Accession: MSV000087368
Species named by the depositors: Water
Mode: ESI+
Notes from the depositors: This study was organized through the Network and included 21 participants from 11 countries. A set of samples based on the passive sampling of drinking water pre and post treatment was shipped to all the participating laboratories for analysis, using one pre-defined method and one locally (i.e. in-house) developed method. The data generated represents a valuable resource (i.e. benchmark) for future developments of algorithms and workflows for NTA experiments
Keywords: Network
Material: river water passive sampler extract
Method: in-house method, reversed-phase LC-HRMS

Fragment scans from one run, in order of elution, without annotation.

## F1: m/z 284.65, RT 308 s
strong (>30%): 132.0634 160.0588
medium (5-30%): 74.0576 74.0600 86.0592 88.0383 114.0536
weak (<5%): 56.0495 60.0428 102.0537

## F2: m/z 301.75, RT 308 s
strong (>30%): 114.0536 132.0650 146.0786 160.0588 174.0754
medium (5-30%): 74.0588 86.0592 88.0383 102.0537 128.0688

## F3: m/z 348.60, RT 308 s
strong (>30%): 113.1065 329.0923 329.1000 331.0716
medium (5-30%): 112.0994 171.0546 273.0621 329.1076 330.0940 331.0640

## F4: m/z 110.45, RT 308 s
strong (>30%): 55.9339 56.9411 58.0643 72.9358
medium (5-30%): 57.9338 59.0720 60.9853 71.9286 81.9369 97.9682

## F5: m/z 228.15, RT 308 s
strong (>30%): 56.0495 72.9358 72.9382 77.0360 93.0676 93.0703 102.0536 113.9621 144.9540 144.9590

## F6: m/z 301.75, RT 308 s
strong (>30%): 114.0535 132.0649 146.0802 160.0587 174.0753
medium (5-30%): 74.0588 86.0591 88.0369 102.0536 128.0687

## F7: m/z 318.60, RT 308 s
strong (>30%): 213.0425 213.0507 271.0473 271.0520 315.0743 315.0842 317.0510 317.0560
medium (5-30%): 169.0553 317.0435

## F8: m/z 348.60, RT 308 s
strong (>30%): 329.0972
medium (5-30%): 112.0964 113.1049 273.0573 273.0619 273.0689 330.0989 331.0689 331.0765 331.0816

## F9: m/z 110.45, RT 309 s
strong (>30%): 55.9339 56.9422 58.0643 72.9358
medium (5-30%): 57.9328 59.0720 59.9297 81.9356 97.9682
weak (<5%): 70.9414

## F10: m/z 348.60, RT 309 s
strong (>30%): 113.1049 329.0921
medium (5-30%): 112.0964 113.1079 171.0545 273.0573 273.0642 329.1074 331.0663 331.0740

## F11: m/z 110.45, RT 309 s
strong (>30%): 55.9339 56.9422 58.0643 72.9371
medium (5-30%): 57.9338 59.0721 59.9297 71.9274 81.9356 97.9683

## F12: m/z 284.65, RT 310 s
strong (>30%): 132.0634 160.0588
medium (5-30%): 74.0588 86.0565 86.0591 88.0383 102.0536 114.0535
weak (<5%): 56.0485 60.0428

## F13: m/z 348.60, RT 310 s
strong (>30%): 113.1035 329.0922 329.0973 329.1049 331.0690
medium (5-30%): 112.0994 113.1079 171.0582 273.0643 330.0990

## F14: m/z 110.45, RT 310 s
strong (>30%): 55.9339 56.9412 58.0643 72.9359
medium (5-30%): 57.9338 59.0721 80.0468 81.9356 97.9669
weak (<5%): 59.9297

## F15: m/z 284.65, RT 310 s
strong (>30%): 132.0634 160.0588
medium (5-30%): 74.0588 86.0591 88.0383 114.0520 114.0550
weak (<5%): 102.0522 102.0551 133.0655

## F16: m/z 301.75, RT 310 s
strong (>30%): 114.0535 132.0650 146.0802 160.0588 174.0753
medium (5-30%): 74.0588 86.0591 88.0383 102.0536 128.0687

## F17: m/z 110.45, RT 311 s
strong (>30%): 55.9340 56.9412 58.0643 72.9359
medium (5-30%): 57.9339 59.0721 59.9287 71.9275 81.9370 97.9655

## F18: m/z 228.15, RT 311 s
strong (>30%): 55.0544 56.0485 72.9371 77.0348 79.0539 91.0539 102.0508 107.0488 113.9621 132.0634

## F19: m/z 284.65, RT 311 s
strong (>30%): 132.0650 160.0588
medium (5-30%): 74.0576 86.0592 86.0618 114.0536
weak (<5%): 60.0439 88.0383 102.0523 133.0656

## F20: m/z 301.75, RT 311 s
strong (>30%): 86.0592 114.0536 132.0650 146.0802 160.0588 174.0754
medium (5-30%): 74.0588 88.0383 102.0537 128.0688

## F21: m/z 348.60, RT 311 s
strong (>30%): 329.0847 329.0898 329.0949
medium (5-30%): 73.0462 113.1050 171.0528 171.0583 199.0115 331.0691 331.0767

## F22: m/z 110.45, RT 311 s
strong (>30%): 55.9340 56.9412 58.0643 72.9359
medium (5-30%): 57.9339 59.0721 60.9853 80.0481 81.9357 97.9683

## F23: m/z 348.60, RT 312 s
strong (>30%): 329.0847 329.0923
medium (5-30%): 112.0979 112.1009 113.1035 213.0406 245.0751 330.0966 331.0665 331.0716

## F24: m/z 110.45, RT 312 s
strong (>30%): 55.9340 56.9412 58.0643 72.9359
medium (5-30%): 57.9338 59.0721 71.9286 81.9344 81.9369 97.9669

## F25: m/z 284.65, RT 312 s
strong (>30%): 132.0650 160.0588
medium (5-30%): 74.0588 86.0592 88.0383 114.0535
weak (<5%): 56.0485 60.0428 102.0522 133.0672

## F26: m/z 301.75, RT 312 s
strong (>30%): 86.0592 114.0535 132.0650 146.0802 160.0588 174.0754
medium (5-30%): 74.0588 88.0396 102.0536 128.0687

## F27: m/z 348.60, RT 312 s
strong (>30%): 329.0923 329.1050
medium (5-30%): 112.0979 113.1050 113.1094 199.0134 329.0821 330.0965 330.1016 331.0716

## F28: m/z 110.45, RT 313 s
strong (>30%): 55.9329 56.9412 58.0643 72.9371
medium (5-30%): 57.9338 59.0721 81.9357 97.9683
weak (<5%): 59.9297 71.9286

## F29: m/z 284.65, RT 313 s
strong (>30%): 132.0650 160.0588
medium (5-30%): 74.0588 86.0592 88.0370 102.0536 114.0535
weak (<5%): 56.0485 60.0428 133.0672

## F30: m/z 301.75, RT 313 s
strong (>30%): 114.0535 132.0634 146.0802 160.0588 174.0754
medium (5-30%): 74.0588 86.0592 88.0383 102.0536 128.0672

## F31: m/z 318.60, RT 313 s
strong (>30%): 213.0406 213.0447 271.0521 315.0769 315.0869 317.0511 317.0561
medium (5-30%): 185.0511 271.0428 317.0636

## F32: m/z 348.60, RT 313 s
strong (>30%): 329.0923 329.0974
medium (5-30%): 112.0979 113.1035 171.0546 196.0576 199.0154 330.0965 331.0690 331.0741

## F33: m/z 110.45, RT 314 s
strong (>30%): 55.9340 56.9412 58.0643 72.9359
medium (5-30%): 57.9339 59.0710 81.9357 97.9669 97.9697
weak (<5%): 59.9287

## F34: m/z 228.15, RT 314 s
strong (>30%): 56.0485 72.9359 77.0373 91.0526 93.0677 102.0523 102.0551 107.0474 113.9592 113.9622

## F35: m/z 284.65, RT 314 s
strong (>30%): 132.0650 160.0589
medium (5-30%): 56.0485 74.0588 86.0592 88.0383 114.0521 114.0551
weak (<5%): 102.0537 133.0688

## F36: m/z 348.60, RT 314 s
strong (>30%): 329.0924 329.1001
medium (5-30%): 113.1065 113.1095 141.1026 171.0565 245.0795 273.0645 327.0759 331.0717

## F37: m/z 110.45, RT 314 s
strong (>30%): 55.9340 56.9412 58.0643 72.9359
medium (5-30%): 57.9339 59.0721 59.9287 71.9275 81.9370 97.9669

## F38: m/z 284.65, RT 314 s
strong (>30%): 132.0634 160.0589
medium (5-30%): 60.0439 74.0600 86.0592 88.0383 114.0536
weak (<5%): 56.0495 60.0418 102.0537

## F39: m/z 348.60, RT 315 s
strong (>30%): 329.0950 329.1026
medium (5-30%): 112.0965 112.0994 113.1065 271.0892 273.0645 273.0691 330.1043 331.0742

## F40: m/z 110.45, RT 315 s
strong (>30%): 55.9340 56.9413 58.0644 72.9372
medium (5-30%): 57.9329 59.0722 59.9288 71.9276 81.9371 97.9671

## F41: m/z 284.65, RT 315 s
strong (>30%): 132.0636 160.0591
medium (5-30%): 74.0577 74.0601 86.0593 88.0384 114.0537
weak (<5%): 56.0485 102.0538 133.0658

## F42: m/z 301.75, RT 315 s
strong (>30%): 86.0593 114.0522 132.0636 146.0805 160.0591 174.0738
medium (5-30%): 74.0589 88.0371 102.0538 128.0690

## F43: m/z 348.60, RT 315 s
strong (>30%): 329.0954
medium (5-30%): 112.0981 113.1022 113.1066 113.1096 171.0567 213.0286 271.0918 273.0625 329.0775

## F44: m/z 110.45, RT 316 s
strong (>30%): 55.9340 56.9413 58.0644 72.9360
medium (5-30%): 57.9339 59.0722 59.9277 71.9276 81.9371 97.9684

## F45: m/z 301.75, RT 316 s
strong (>30%): 86.0593 114.0537 132.0636 146.0805 160.0591 174.0757
medium (5-30%): 74.0589 88.0384 102.0538 128.0690

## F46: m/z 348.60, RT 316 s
strong (>30%): 329.0928 329.0979
medium (5-30%): 112.0951 112.1011 113.1051 171.0530 171.0567 329.1106 330.0919 331.0695

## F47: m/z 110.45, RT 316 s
strong (>30%): 55.9329 56.9412 58.0643 72.9359
medium (5-30%): 57.9339 59.0721 59.0753 80.0481 81.9357 97.9669

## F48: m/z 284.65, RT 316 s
strong (>30%): 132.0634 160.0589
medium (5-30%): 60.0428 74.0588 86.0592 88.0383 114.0521
weak (<5%): 56.0485 102.0523 133.0672

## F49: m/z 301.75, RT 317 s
strong (>30%): 132.0650 146.0803 160.0589 174.0754
medium (5-30%): 74.0588 86.0592 88.0370 102.0523 114.0536 128.0688

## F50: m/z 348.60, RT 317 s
strong (>30%): 329.0949 329.1026
medium (5-30%): 112.0965 113.1050 171.0583 187.0485 271.0938 329.1102 330.0992 331.0691

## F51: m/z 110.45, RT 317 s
strong (>30%): 55.9340 56.9412 58.0643 72.9359
medium (5-30%): 57.9339 59.0721 60.9853 71.9275 81.9370 97.9669

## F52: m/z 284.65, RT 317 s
strong (>30%): 132.0634 160.0589
medium (5-30%): 60.0439 74.0588 86.0579 88.0383 114.0521
weak (<5%): 56.0485 133.0656 133.0688

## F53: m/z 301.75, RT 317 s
strong (>30%): 114.0536 132.0650 146.0786 160.0589 174.0736
medium (5-30%): 74.0588 86.0579 88.0383 102.0537 128.0688

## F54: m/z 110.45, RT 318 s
strong (>30%): 55.9339 56.9412 58.0643 72.9359
medium (5-30%): 57.9349 59.0710 59.9286 71.9286 81.9369 97.9683

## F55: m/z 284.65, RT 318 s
strong (>30%): 132.0650 160.0588
medium (5-30%): 74.0588 86.0578 88.0370 114.0535
weak (<5%): 60.0417 60.0439 102.0536 133.0688

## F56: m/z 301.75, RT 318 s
strong (>30%): 86.0591 114.0535 132.0650 146.0785 160.0588 174.0753
medium (5-30%): 74.0588 88.0383 102.0536 128.0687

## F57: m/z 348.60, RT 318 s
strong (>30%): 329.0922
medium (5-30%): 112.0964 113.1035 113.1064 171.0582 182.0403 271.0867 330.0964 331.0613 331.0690

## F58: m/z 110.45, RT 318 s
strong (>30%): 55.9329 56.9412 58.0643 72.9359
medium (5-30%): 57.9338 59.0721 60.9853 71.9286 81.9369 97.9683

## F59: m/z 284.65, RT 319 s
strong (>30%): 132.0634 160.0588
medium (5-30%): 56.0485 74.0588 86.0591 88.0383 102.0522 114.0520 114.0550
weak (<5%): 133.0671

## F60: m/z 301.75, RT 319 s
strong (>30%): 86.0591 114.0520 132.0634 146.0802 160.0588 174.0735
medium (5-30%): 74.0588 88.0370 102.0536 128.0703
